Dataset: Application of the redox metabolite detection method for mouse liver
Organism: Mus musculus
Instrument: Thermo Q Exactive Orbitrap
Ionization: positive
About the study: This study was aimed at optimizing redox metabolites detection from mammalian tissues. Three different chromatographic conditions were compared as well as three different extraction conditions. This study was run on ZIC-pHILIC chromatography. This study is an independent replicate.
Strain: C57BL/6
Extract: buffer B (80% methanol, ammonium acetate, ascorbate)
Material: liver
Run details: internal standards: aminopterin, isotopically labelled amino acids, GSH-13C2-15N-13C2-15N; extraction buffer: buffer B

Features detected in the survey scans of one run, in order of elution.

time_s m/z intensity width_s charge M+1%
90 74.102 3.8e4 33 - -
90 306.300 3.5e4 75 - -
90 125.096 3.4e4 27 - -
90 220.178 3.2e4 33 - -
90 177.091 3.1e4 42 - -
90 236.113 2.3e4 11 - -
91 405.300 2.5e4 14 - -
93 172.141 3.4e4 20 - -
93 934.873 2.9e4 17 - -
93 432.238 2.9e4 21 - -
93 183.102 2.7e4 26 - -
94 337.143 3.0e4 23 - -
96 238.200 6.2e4 29 - -
96 422.338 4.4e4 56 - -
96 417.040 3.6e4 60 - -
96 158.118 3.2e4 11 - -
96 211.169 3.1e4 65 - -
96 289.273 3.0e4 74 - -
96 522.281 2.7e4 14 - -
96 540.447 2.6e4 15 - -
96 881.832 2.6e4 11 - -
96 362.210 2.5e4 9 - -
97 317.149 3.1e4 45 - -
97 174.112 2.3e4 8 - -
99 201.087 3.1e4 21 - -
99 517.388 2.7e4 23 - -
100 121.040 3.7e4 44 - -
103 766.561 2.8e5 9 - -
103 872.768 4.1e4 12 - -
105 603.534 2.2e5 6 - -
105 834.526 2.1e5 7 1 59
105 749.531 1.8e5 6 1 67
105 387.290 1.2e5 7 - -
105 311.257 1.1e5 7 - -
105 858.525 7.7e4 6 - -
106 885.366 2.7e5 7 - -
106 859.531 2.4e5 6 1 88
106 634.539 2.3e5 10 - -
106 610.539 2.3e5 12 - -
106 658.540 2.0e5 10 - -
106 601.520 1.9e5 7 - -
106 852.555 1.8e5 7 - -
106 636.555 1.8e5 7 - -
106 638.571 1.2e5 7 - -
108 684.201 2.9e5 12 1 65
108 818.567 2.3e5 13 1 66
108 714.505 2.0e5 18 - -
108 860.613 1.9e5 19 - -
108 84.946 1.8e5 13 - -
108 608.524 1.2e5 7 - -
108 82.278 9.6e4 13 - -
108 85.058 9.5e4 10 - -
109 86.726 2.7e5 13 - -
109 537.165 2.6e5 12 1 53
109 84.945 1.5e5 12 - -
109 623.502 1.2e5 7 - -
109 468.389 1.0e5 25 - -
109 82.279 8.4e4 7 - -
111 86.728 2.7e5 13 - -
111 90.065 2.6e5 18 - -
111 87.173 2.6e5 16 - -
111 92.509 2.5e5 13 - -
111 792.586 2.5e5 16 - -
111 858.597 2.5e5 13 - -
111 92.507 2.2e5 15 - -
111 92.733 2.1e5 13 - -
111 790.619 2.0e5 36 - -
111 87.285 2.0e5 18 - -
111 796.547 1.7e5 9 - -
111 820.546 1.7e5 12 - -
111 90.176 1.5e5 25 - -
111 371.101 1.4e5 7 - -
111 81.618 1.3e5 22 - -
111 89.393 1.3e5 12 - -
111 89.394 1.3e5 13 - -
111 92.283 1.3e5 7 - -
111 195.641 1.1e5 15 - -
111 744.587 1.1e5 10 - -
111 92.285 9.4e4 13 - -
111 570.457 7.8e4 13 - -
112 87.287 3.0e5 18 - -
112 87.511 2.1e5 25 - -
112 822.561 2.1e5 15 1 81
112 902.536 2.0e5 13 - -
112 800.613 1.6e5 22 - -
112 798.563 1.6e5 18 - -
112 664.462 1.3e5 33 - -
112 89.952 1.3e5 21 - -
112 92.619 1.2e5 15 - -
112 201.641 1.0e5 12 - -
112 715.510 1.0e5 15 - -
112 704.521 9.2e4 13 - -
114 768.588 2.5e5 22 - -
114 774.561 2.4e5 13 1 50
114 769.591 2.1e5 18 - -
114 701.558 1.9e5 18 - -
114 90.178 1.9e5 24 - -
114 878.534 1.6e5 9 - -
114 826.593 1.6e5 13 - -
114 92.620 1.3e5 15 - -
114 81.506 1.2e5 16 - -
114 81.617 1.1e5 18 - -
114 84.730 1.0e5 19 - -
114 223.063 7.3e4 12 - -
115 84.619 2.8e5 25 - -
115 743.540 2.8e5 13 - -
115 84.507 2.7e5 37 - -
115 746.604 2.5e5 12 - -
115 798.597 2.4e5 13 - -
115 795.607 2.4e5 13 - -
115 87.174 2.4e5 16 - -
115 81.394 2.2e5 18 - -
115 81.393 2.1e5 15 - -
115 570.282 1.9e5 10 - -
115 816.572 1.9e5 24 - -
115 87.509 1.8e5 28 - -
115 773.551 1.8e5 16 - -
115 189.641 1.6e5 16 - -
115 720.552 1.5e5 24 - -
115 824.576 1.5e5 13 - -
115 766.573 1.5e5 12 - -
115 822.597 1.4e5 15 - -
115 798.527 1.3e5 13 - -
115 269.226 1.3e5 25 - -
115 92.843 1.2e5 19 - -
115 84.732 1.2e5 22 - -
115 86.838 1.1e5 18 - -
115 81.504 1.1e5 18 - -
115 752.520 1.1e5 13 - -
115 416.373 1.0e5 13 - -
115 728.522 1.0e5 13 - -
115 759.221 9.2e4 10 - -
115 200.184 7.1e4 10 - -
117 304.175 2.6e5 9 - -
117 731.605 2.0e5 33 - -
117 844.527 1.5e5 19 - -
117 676.417 1.4e5 12 - -
117 526.313 1.3e5 12 - -
117 98.984 1.3e5 22 - -
117 235.169 1.2e5 12 - -
117 78.174 1.0e5 15 - -
117 465.376 7.7e4 13 - -
118 546.283 2.2e5 12 - -
118 369.351 2.2e5 9 - -
118 317.211 1.9e5 12 - -
118 339.252 1.4e5 7 - -
118 192.138 1.2e5 15 - -
118 650.402 1.2e5 13 - -
118 811.664 1.1e5 28 - -
118 312.229 9.5e4 6 - -
118 78.173 9.0e4 15 - -
118 337.273 8.6e4 10 - -
118 184.181 8.3e4 10 - -
120 482.420 1.9e5 15 - -
120 418.316 1.6e5 10 - -
120 161.096 7.9e4 10 - -
121 636.386 2.1e5 15 - -
121 119.085 1.9e5 236 - -
121 190.107 1.2e5 9 - -
123 785.649 2.8e5 22 - -
123 758.625 2.6e5 24 - -
123 580.360 2.3e5 15 - -
123 603.292 2.1e5 10 - -
123 594.377 1.9e5 15 - -
123 303.231 1.0e5 10 - -
124 306.206 1.8e5 10 - -
124 548.370 1.6e5 13 - -
124 622.371 9.2e4 9 - -
126 456.404 2.6e5 15 - -
126 382.125 1.8e5 6 - -
126 508.339 1.8e5 19 - -
127 478.330 2.4e5 16 - -
127 219.122 1.9e5 6 - -
127 425.345 1.6e5 12 - -
127 788.669 1.6e5 39 - -
127 172.169 1.2e5 12 - -
127 437.345 8.9e4 7 - -
127 403.305 8.2e4 16 - -
130 115.054 2.8e5 7 - -
130 239.090 2.6e5 16 - -
130 452.277 2.6e5 13 - -
130 534.295 2.4e5 16 - -
130 239.997 1.6e5 9 - -
130 192.167 9.6e4 13 - -
132 152.026 2.1e5 15 - -
132 240.195 1.5e5 9 - -
132 444.368 1.3e5 18 - -
132 101.096 1.1e5 37 - -
132 434.335 9.5e4 7 - -
132 104.107 7.4e4 15 - -
133 254.075 2.4e5 15 - -
133 165.047 2.3e5 15 - -
135 244.190 2.9e5 12 - -
135 241.093 2.9e5 12 - -
135 372.310 1.9e5 16 - -
135 595.349 1.7e5 7 - -
135 363.216 1.5e5 9 - -
135 167.007 1.4e5 13 - -
135 370.295 1.3e5 16 - -
135 116.107 8.3e4 16 - -
136 146.117 2.6e5 7 - -
136 442.352 2.1e5 15 - -
136 227.078 2.0e5 9 - -
136 538.281 2.0e5 10 - -
136 447.347 2.0e5 224 - -
136 168.039 1.8e5 16 - -
136 116.062 1.6e5 18 - -
136 165.028 1.6e5 21 - -
136 236.222 1.5e5 30 - -
136 180.102 1.4e5 10 - -
136 129.070 1.3e5 16 - -
136 432.280 1.2e5 10 - -
136 774.597 1.1e5 18 - -
136 91.769 9.9e4 15 - -
136 193.144 8.4e4 237 - -
138 561.356 2.9e5 13 - -
138 787.664 2.8e5 42 - -
138 151.031 2.4e5 13 - -
138 141.010 2.3e5 12 - -
138 128.062 2.0e5 16 - -
138 409.183 1.7e5 222 - -
138 468.308 1.6e5 19 - -
138 282.278 1.3e5 15 - -
138 694.443 1.0e5 7 - -
138 143.086 1.0e5 10 - -
139 307.201 2.2e5 7 - -
139 208.070 2.2e5 10 - -
139 138.994 1.4e5 24 - -
139 755.540 1.0e5 12 - -
141 576.410 1.6e5 257 - -
141 191.044 1.4e5 13 - -
141 413.147 1.4e5 6 - -
142 245.185 2.2e5 10 - -
142 182.063 2.0e5 13 - -
142 267.116 1.8e5 19 - -
142 251.094 1.6e5 7 - -
142 344.227 1.6e5 9 - -
142 304.248 1.1e5 7 - -
142 403.305 1.0e5 278 - -
142 235.169 8.1e4 212 - -
142 380.337 7.3e4 43 - -
144 281.134 2.5e5 7 - -
144 316.248 2.1e5 9 - -
144 385.098 1.5e5 9 - -
144 156.138 1.5e5 10 - -
144 211.180 1.4e5 66 - -
144 73.065 1.2e5 27 - -
144 223.169 9.0e4 9 - -
144 732.605 9.0e4 6 - -
144 144.138 8.4e4 28 - -
144 759.629 7.5e4 12 - -
145 349.237 1.3e5 12 - -
145 460.378 6.3e4 10 - -
145 117.139 6.1e4 25 - -
147 235.099 2.6e5 10 - -
147 438.092 2.6e5 6 - -
147 222.097 2.5e5 6 - -
147 300.201 2.0e5 6 - -
147 172.133 1.8e5 10 - -
147 302.232 1.8e5 7 - -
147 463.165 1.5e5 7 - -
147 174.112 1.5e5 9 - -
147 196.097 1.2e5 7 - -
147 400.152 1.2e5 7 - -
147 237.096 1.1e5 9 - -
147 265.110 7.5e4 7 - -
148 242.066 2.1e5 9 - -
148 347.221 1.7e5 10 - -
148 449.366 1.5e5 167 - -
148 184.181 8.3e4 107 - -
148 203.055 7.1e4 6 - -
148 421.321 5.8e4 9 - -
150 326.378 2.9e5 42 - -
150 145.170 1.2e5 83 - -
150 798.538 1.1e5 36 - -
151 416.147 2.9e5 10 - -
151 228.096 1.5e5 12 - -
151 207.039 1.4e5 15 - -
151 418.144 7.7e4 10 - -
151 241.075 7.1e4 12 - -
153 796.524 1.7e5 36 1 62
153 128.107 1.2e5 27 - -
153 269.226 6.0e4 7 - -
154 192.138 1.2e5 40 - -
154 256.055 1.1e5 19 - -
154 240.066 1.1e5 13 - -
154 388.133 1.1e5 15 - -
154 212.149 1.0e5 13 - -
154 179.107 6.0e4 111 - -
156 219.095 2.0e5 13 - -
156 240.180 1.9e5 15 - -
156 194.085 1.4e5 25 - -
156 242.085 1.2e5 7 - -
156 327.381 1.1e5 31 - -
156 312.362 8.5e4 158 - -
156 132.102 5.9e4 33 - -
156 240.115 5.6e4 10 - -
156 837.771 5.1e4 33 - -
157 526.431 8.9e4 220 - -
157 844.524 7.9e4 31 1 62
157 432.238 4.7e4 30 - -
157 242.103 4.6e4 9 - -
157 614.483 4.5e4 7 - -
159 199.071 1.3e5 15 - -
159 848.769 1.1e5 140 - -
160 141.066 8.9e4 12 - -
160 146.060 5.8e4 12 - -
160 157.134 5.6e4 13 - -
160 252.108 5.4e4 12 - -
160 185.165 4.7e4 10 - -
162 181.026 1.2e5 10 - -
162 260.076 7.8e4 16 - -
162 253.082 7.0e4 45 - -
162 214.091 4.7e4 10 - -
163 241.063 7.5e4 9 - -
163 354.285 4.4e4 14 - -
165 193.042 1.4e5 19 - -
165 255.065 1.2e5 15 - -
165 229.032 9.5e4 13 - -
165 251.094 5.8e4 9 - -
165 613.281 5.4e4 20 - -
165 588.446 4.8e4 30 - -
165 291.253 4.8e4 20 - -
165 153.091 4.8e4 33 - -
166 823.757 6.9e4 120 - -
166 846.752 5.8e4 30 - -
166 223.033 5.2e4 7 - -
166 195.039 5.2e4 9 - -
166 488.300 4.4e4 14 - -
168 269.095 2.3e5 18 - -
168 221.036 1.6e5 14 - -
168 313.143 1.2e5 709 - -
168 229.154 8.5e4 74 - -
168 295.165 7.5e4 29 - -
168 178.152 6.7e4 196 - -
168 258.070 6.4e4 30 - -
168 149.013 6.3e4 18 - -
168 346.310 5.5e4 39 - -
168 354.124 5.5e4 18 - -
168 332.243 5.4e4 15 - -
168 341.397 5.3e4 161 - -
168 368.352 5.0e4 20 - -
169 402.132 2.5e5 18 1 26
169 217.155 6.5e4 18 - -
169 75.093 6.2e4 62 - -
169 759.629 5.2e4 9 - -
169 369.351 5.2e4 23 - -
169 795.725 3.8e4 9 - -
171 127.050 2.2e5 12 - -
171 256.073 1.9e5 36 - -
171 125.071 1.7e5 45 - -
171 213.160 6.2e4 191 - -
171 424.113 5.9e4 15 - -
172 431.129 2.4e5 30 - -
172 241.154 5.0e4 26 - -
172 309.227 4.7e4 8 - -
172 284.331 4.5e4 39 - -
172 442.295 4.2e4 12 - -
172 198.113 4.1e4 27 - -
172 72.081 3.4e4 29 - -
174 130.086 2.7e5 17 - -
174 89.060 1.9e5 20 - -
174 196.154 1.2e5 14 - -
174 167.107 5.7e4 30 - -
174 133.086 5.6e4 11 - -
174 477.398 4.6e4 121 - -
174 397.152 4.5e4 9 - -
174 740.674 4.0e4 14 - -
174 101.060 3.1e4 11 - -
175 270.315 2.3e5 36 1 21
175 433.126 6.5e4 32 - -
175 155.118 4.4e4 21 - -
175 438.071 4.3e4 9 - -
177 424.094 1.1e5 21 - -
177 452.108 6.5e4 20 - -
177 423.101 6.2e4 14 - -
177 214.091 6.0e4 9 - -
177 444.079 4.1e4 12 - -
177 143.040 3.5e4 11 - -
177 74.113 3.1e4 12 - -
178 124.039 3.8e4 6 - -
178 226.159 3.4e4 21 - -
180 298.096 1.2e5 18 - -
180 190.050 7.2e4 21 - -
180 159.029 5.0e4 6 - -
180 192.069 4.5e4 11 - -
180 116.071 4.5e4 35 - -
180 186.149 3.3e4 11 - -
180 510.311 2.9e4 15 - -
181 74.098 1.7e5 23 - -
181 251.047 4.9e4 21 - -
183 169.097 5.6e4 17 - -
183 149.060 3.4e4 8 - -
184 292.165 5.9e4 14 - -
184 137.071 4.1e4 18 - -
186 304.212 1.4e5 20 - -
186 247.107 1.3e5 17 - -
186 684.612 8.2e4 122 - -
186 159.040 7.7e4 15 - -
186 305.160 7.3e4 21 - -
